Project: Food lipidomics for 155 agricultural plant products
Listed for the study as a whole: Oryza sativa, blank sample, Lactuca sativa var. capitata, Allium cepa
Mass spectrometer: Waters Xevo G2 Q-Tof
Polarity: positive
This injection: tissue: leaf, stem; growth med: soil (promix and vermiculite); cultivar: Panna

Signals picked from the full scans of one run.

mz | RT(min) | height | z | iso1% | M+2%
1179.666 | 1.69 | 6.0e2 | 3 | 117 | -
183.145 | 1.69 | 5.9e2 | - | - | -
213.188 | 1.69 | 5.8e2 | - | - | -
600.408 | 1.69 | 4.3e2 | - | - | -
885.262 | 1.70 | 8.9e2 | 2 | 85 | -
758.479 | 1.70 | 7.1e2 | - | - | -
1180.023 | 1.70 | 6.0e2 | 3 | 180 | -
688.479 | 1.70 | 4.0e2 | - | - | -
343.334 | 1.70 | 3.9e2 | - | - | -
171.149 | 1.71 | 1.0e3 | - | - | -
759.470 | 1.71 | 4.1e2 | - | - | -
521.346 | 1.71 | 1.5e3 | - | - | -
885.506 | 1.71 | 1.1e3 | - | - | -
885.011 | 1.71 | 5.6e2 | 1 | 66 | -
155.112 | 1.71 | 4.0e2 | - | - | -
170.127 | 1.72 | 9.2e2 | - | - | -
583.419 | 1.73 | 7.3e2 | - | - | -
619.443 | 1.73 | 6.5e2 | - | - | -
603.436 | 1.73 | 5.7e2 | - | - | -
674.441 | 1.73 | 7.0e2 | - | - | -
221.158 | 1.73 | 3.4e2 | - | - | -
410.273 | 1.73 | 8.4e2 | - | - | -
228.233 | 1.74 | 8.7e2 | - | - | -
197.002 | 1.74 | 5.5e2 | - | - | -
408.269 | 1.74 | 4.1e2 | - | - | -
1032.814 | 1.74 | 9.3e2 | - | - | -
182.981 | 1.74 | 5.0e2 | - | - | -
281.243 | 1.74 | 4.7e2 | - | - | -
1180.693 | 1.74 | 4.6e2 | - | - | -
478.292 | 1.75 | 6.5e2 | - | - | -
615.412 | 1.75 | 4.9e2 | - | - | -
599.408 | 1.75 | 3.6e2 | - | - | -
326.376 | 1.75 | 6.7e2 | - | - | -
585.424 | 1.75 | 4.3e2 | - | - | -
617.413 | 1.76 | 6.7e2 | - | - | -
188.956 | 1.76 | 6.6e2 | - | - | -
1377.775 | 1.76 | 4.3e2 | - | - | -
300.295 | 1.76 | 3.8e2 | - | - | -
538.357 | 1.77 | 7.5e2 | 1 | 38 | -
856.517 | 1.77 | 4.2e2 | - | - | -
